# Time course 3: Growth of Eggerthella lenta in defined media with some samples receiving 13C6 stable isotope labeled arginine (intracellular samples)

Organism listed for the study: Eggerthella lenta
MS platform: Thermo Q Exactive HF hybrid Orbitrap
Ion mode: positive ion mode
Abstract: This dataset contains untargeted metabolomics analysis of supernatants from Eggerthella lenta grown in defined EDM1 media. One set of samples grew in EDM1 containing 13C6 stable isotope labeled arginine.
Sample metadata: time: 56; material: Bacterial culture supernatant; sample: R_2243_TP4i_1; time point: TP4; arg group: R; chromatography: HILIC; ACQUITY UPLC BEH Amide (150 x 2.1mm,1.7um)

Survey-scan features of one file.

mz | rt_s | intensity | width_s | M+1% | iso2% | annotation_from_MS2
158.027 | 62 | 2.0e7 | 2 | - | - |
116.107 | 62 | 1.4e7 | 1 | 5 | - |
145.170 | 62 | 7.3e6 | 1 | 7 | - |
72.081 | 62 | 5.7e6 | 1 | - | - |
182.165 | 62 | 2.5e6 | 1 | - | - |
144.138 | 62 | 2.3e6 | 1 | - | - |
186.197 | 62 | 1.9e6 | 1 | - | - |
117.139 | 62 | 1.2e6 | 2 | - | - |
88.076 | 62 | 1.0e6 | 2 | - | - |
73.076 | 62 | 9.6e5 | 1 | - | - |
70.065 | 62 | 8.4e5 | 2 | - | - |
97.969 | 63 | 2.5e7 | 7 | 2 | - |
287.889 | 63 | 1.9e7 | 6 | 7 | 9 |
103.956 | 63 | 9.1e6 | 4 | 2 | 46 |
526.432 | 63 | 6.3e6 | 2 | 33 | - |
139.963 | 63 | 5.2e6 | 14 | - | - |
512.416 | 63 | 3.5e6 | 2 | 29 | - |
121.966 | 63 | 3.3e6 | 4 | - | - |
140.962 | 63 | 3.1e6 | 9 | 11 | 83 |
433.820 | 63 | 1.6e6 | 6 | - | - |
123.965 | 63 | 1.6e6 | 4 | - | - |
95.974 | 63 | 1.5e6 | 13 | - | - |
318.792 | 63 | 1.5e6 | 4 | 11 | - |
131.962 | 63 | 1.2e6 | 4 | - | - |
392.793 | 63 | 1.2e6 | 5 | - | - |
359.819 | 63 | 1.2e6 | 4 | - | - |
482.406 | 63 | 1.2e6 | 2 | - | - |
286.892 | 63 | 1.1e6 | 6 | - | - |
468.390 | 63 | 1.0e6 | 3 | 33 | - |
100.932 | 63 | 8.3e5 | 16 | - | - |
460.270 | 64 | 9.9e7 | 3 | 29 | 5 | C26H38NO6+
432.239 | 64 | 3.3e7 | 2 | 26 | 4 |
415.212 | 64 | 1.5e7 | 2 | 26 | - |
159.969 | 64 | 9.0e6 | 15 | - | - |
570.458 | 64 | 7.5e6 | 3 | 33 | - |
184.986 | 64 | 6.7e6 | 52 | - | - |
163.133 | 64 | 4.9e6 | 3 | 7 | - |
488.301 | 64 | 4.2e6 | 3 | 32 | - |
556.443 | 64 | 3.5e6 | 2 | 30 | - |
150.091 | 64 | 3.4e6 | 2 | - | - |
143.959 | 64 | 3.0e6 | 9 | - | - |
285.894 | 64 | 2.6e6 | 6 | - | - |
186.981 | 64 | 2.6e6 | 52 | - | - |
145.986 | 64 | 2.4e6 | 5 | 7 | 41 |
584.474 | 64 | 2.3e6 | 3 | 31 | - |
119.086 | 64 | 2.1e6 | 3 | - | - |
214.080 | 64 | 2.0e6 | 4 | - | - |
72.937 | 64 | 1.8e6 | 13 | - | - |
145.955 | 64 | 1.2e6 | 6 | - | - |
98.961 | 64 | 1.2e6 | 6 | - | - |
115.066 | 64 | 1.1e6 | 2 | - | - |
264.873 | 64 | 9.8e5 | 4 | - | - |
115.068 | 64 | 7.7e5 | 2 | - | - |
330.916 | 64 | 7.6e5 | 15 | - | - |
113.964 | 64 | 7.4e6 | 17 | 2 | 4 |
614.485 | 64 | 4.8e6 | 3 | 34 | - |
628.500 | 64 | 1.5e6 | 2 | 35 | - |
228.196 | 64 | 1.4e6 | 3 | - | - |
123.081 | 64 | 8.9e5 | 5 | - | - |
279.094 | 65 | 5.2e6 | 3 | 17 | - |
404.207 | 65 | 3.8e6 | 3 | 23 | - |
600.469 | 65 | 2.9e6 | 3 | - | - |
308.207 | 65 | 2.3e6 | 3 | - | - |
336.238 | 65 | 2.1e6 | 3 | - | - |
387.181 | 65 | 2.0e6 | 3 | - | - |
672.527 | 65 | 1.3e6 | 3 | - | - |
291.180 | 65 | 7.9e5 | 3 | - | - |
219.187 | 65 | 2.6e7 | 2 | 12 | - |
138.996 | 65 | 5.6e6 | 16 | 5 | 24 |
658.511 | 65 | 4.4e6 | 2 | 37 | - |
152.107 | 65 | 3.4e6 | 3 | 9 | - |
644.495 | 65 | 3.0e6 | 2 | - | - |
702.537 | 65 | 3.0e6 | 2 | - | - |
183.989 | 65 | 2.4e6 | 52 | - | - |
100.076 | 66 | 3.7e6 | 6 | - | - |
296.243 | 66 | 2.0e6 | 2 | - | - |
688.521 | 66 | 1.5e6 | 2 | - | - |
746.563 | 66 | 1.4e6 | 2 | - | - |
309.228 | 66 | 1.2e6 | 2 | - | - |
732.547 | 66 | 8.8e5 | 2 | - | - |
256.300 | 67 | 9.2e7 | 1 | 18 | 1 | C17H38N+
194.118 | 67 | 2.5e7 | 2 | 10 | - |
251.186 | 67 | 1.1e7 | 2 | 13 | - |
341.280 | 67 | 1.0e7 | 2 | - | - | CUDA (internal standard), C19H36N2O3 [M+H]+
304.300 | 67 | 4.1e6 | 1 | 19 | - |
102.091 | 67 | 3.7e6 | 2 | - | - |
332.331 | 67 | 3.5e6 | 1 | 26 | - |
284.331 | 67 | 3.5e6 | 1 | 21 | - |
388.342 | 67 | 2.5e6 | 2 | 24 | - |
128.107 | 67 | 1.7e6 | 3 | - | - | C7H14NO+
135.102 | 67 | 1.3e6 | 1 | - | - |
342.337 | 67 | 1.2e6 | 2 | - | - |
386.327 | 67 | 1.1e6 | 2 | - | - |
416.374 | 67 | 1.1e6 | 2 | - | - |
307.248 | 67 | 1.0e6 | 1 | - | - |
64.074 | 67 | 1.0e6 | 1 | - | - |
372.348 | 67 | 9.7e5 | 3 | - | - |
476.265 | 67 | 8.9e5 | 1 | - | - |
426.325 | 67 | 8.8e5 | 1 | - | - |
182.985 | 67 | 5.4e7 | 48 | - | - |
231.116 | 67 | 2.1e7 | 12 | 10 | 4 |
98.512 | 67 | 6.8e6 | 2 | - | - |
235.191 | 67 | 6.2e6 | 2 | - | - |
244.191 | 67 | 3.5e6 | 2 | - | - |
180.990 | 67 | 3.1e6 | 52 | - | - |
288.290 | 67 | 3.0e6 | 3 | 18 | - |
316.321 | 67 | 2.3e6 | 2 | 17 | - |
110.020 | 67 | 2.1e6 | 3 | - | - |
193.144 | 67 | 2.1e6 | 2 | - | - |
226.180 | 67 | 2.1e6 | 2 | - | - |
116.071 | 67 | 1.6e6 | 5 | - | - |
89.507 | 67 | 1.4e6 | 2 | - | - |
238.202 | 67 | 1.3e6 | 2 | - | - |
181.988 | 67 | 1.3e6 | 17 | - | - |
230.248 | 67 | 1.2e6 | 2 | - | - |
402.358 | 67 | 1.2e6 | 1 | - | - |
170.118 | 67 | 1.1e6 | 4 | - | - |
178.108 | 67 | 1.1e6 | 1 | - | - |
355.041 | 67 | 1.0e6 | 8 | 20 | - |
209.138 | 67 | 8.6e5 | 1 | - | - |
186.149 | 67 | 8.1e5 | 6 | - | - |
214.090 | 68 | 3.3e8 | 10 | 11 | 4 |
158.027 | 68 | 1.6e7 | 10 | 8 | - |
118.065 | 68 | 1.1e7 | 9 | 7 | 2 |
302.269 | 68 | 2.2e6 | 3 | 11 | - |
212.075 | 68 | 2.1e6 | 6 | 14 | 52 |
226.084 | 68 | 9.2e5 | 3 | - | - |
124.087 | 68 | 8.8e5 | 3 | - | - |
111.044 | 68 | 7.8e5 | 3 | - | - |
166.087 | 68 | 9.7e5 | 6 | - | - | C9H12NO2+
132.102 | 69 | 3.2e6 | 52 | - | - |
118.086 | 69 | 1.5e6 | 17 | - | - |
196.170 | 69 | 3.1e7 | 349 | - | - | C12H22NO+
198.185 | 69 | 1.3e7 | 348 | - | - |
100.076 | 70 | 6.3e6 | 7 | 5 | - |
154.123 | 71 | 1.3e6 | 2 | - | - | C9H16NO+
144.982 | 72 | 3.2e7 | 6 | - | - |
146.980 | 72 | 1.5e7 | 6 | - | - |
328.916 | 72 | 6.2e6 | 15 | 10 | - |
199.976 | 72 | 1.2e6 | 8 | - | - |
108.081 | 72 | 1.1e6 | 2 | - | - | C7H10N+
359.819 | 72 | 9.9e5 | 7 | 13 | - |
326.920 | 72 | 7.5e5 | 16 | - | - |
110.020 | 72 | 1.6e6 | 3 | - | - |
97.969 | 74 | 1.4e7 | 5 | - | - |
273.032 | 74 | 4.8e6 | 2 | 12 | 10 |
98.512 | 74 | 3.7e6 | 3 | - | - |
377.936 | 74 | 2.4e6 | 2 | 14 | - |
232.006 | 74 | 1.4e6 | 2 | - | - |
418.963 | 74 | 1.1e6 | 2 | - | - |
154.123 | 74 | 3.4e6 | 3 | 9 | - | C9H16NO+
115.095 | 75 | 9.9e6 | 2 | - | - |
255.043 | 75 | 2.7e6 | 3 | 8 | 6 |
139.988 | 75 | 2.4e6 | 17 | - | - |
110.020 | 75 | 1.8e6 | 3 | - | - |
214.017 | 75 | 1.6e6 | 3 | 8 | - |
141.983 | 75 | 9.0e5 | 16 | - | - |
259.017 | 75 | 2.4e6 | 2 | - | - |
215.978 | 75 | 1.6e6 | 2 | - | - |
217.990 | 75 | 1.5e6 | 2 | - | - |
361.908 | 75 | 1.2e6 | 2 | - | - |
363.921 | 75 | 8.1e5 | 2 | - | - |
226.017 | 76 | 1.6e6 | 2 | - | - |
114.087 | 76 | 1.2e6 | 8 | - | - |
312.043 | 76 | 1.6e6 | 2 | - | - |
100.076 | 77 | 4.1e6 | 5 | - | - |
244.191 | 80 | 3.7e6 | 2 | 13 | - | C13H26NO3+
226.180 | 80 | 2.3e6 | 2 | 12 | 31 |
250.973 | 80 | 1.5e6 | 5 | - | - |
396.903 | 80 | 8.1e5 | 5 | 12 | 12 |
115.095 | 81 | 1.5e7 | 8 | 3 | - |
197.173 | 81 | 4.0e6 | 349 | 6 | - |
103.956 | 81 | 2.7e6 | 22 | - | - |
118.086 | 81 | 1.2e6 | 26 | - | - |
114.091 | 82 | 2.2e8 | 10 | 0 | - | C6H12NO+
158.027 | 82 | 8.0e6 | 10 | - | - |
227.176 | 82 | 5.0e6 | 3 | 14 | - | C12H23N2O2+
115.095 | 82 | 1.2e7 | 3 | 3 | - |
182.118 | 83 | 1.7e7 | 6 | 9 | - |
223.144 | 83 | 1.1e7 | 6 | 13 | - | C12H19N2O2+
326.093 | 83 | 7.7e5 | 6 | - | - |
98.512 | 85 | 1.6e6 | 9 | - | - |
144.982 | 86 | 2.2e7 | 7 | - | - |
118.065 | 86 | 5.3e6 | 52 | - | - |
100.076 | 86 | 2.7e6 | 6 | - | - |
167.154 | 86 | 2.4e6 | 44 | - | - | C10H19N2+
72.081 | 86 | 1.4e6 | 3 | - | - |
158.027 | 86 | 7.0e6 | 40 | - | - |
72.081 | 87 | 1.5e6 | 16 | - | - |
75.100 | 89 | 1.3e6 | 5 | - | - |
97.969 | 90 | 9.9e6 | 10 | - | - |
223.989 | 95 | 1.1e6 | 86 | - | - |
170.118 | 96 | 1.2e6 | 3 | 11 | - |
144.982 | 97 | 1.8e7 | 36 | - | - |
141.959 | 97 | 3.7e7 | 5 | - | - |
97.969 | 97 | 8.5e6 | 26 | - | - |
113.964 | 97 | 3.7e6 | 2 | - | - |
195.123 | 99 | 9.2e6 | 7 | 7 | - |
240.181 | 99 | 1.1e6 | 7 | - | - |
103.956 | 102 | 1.8e6 | 13 | - | - |
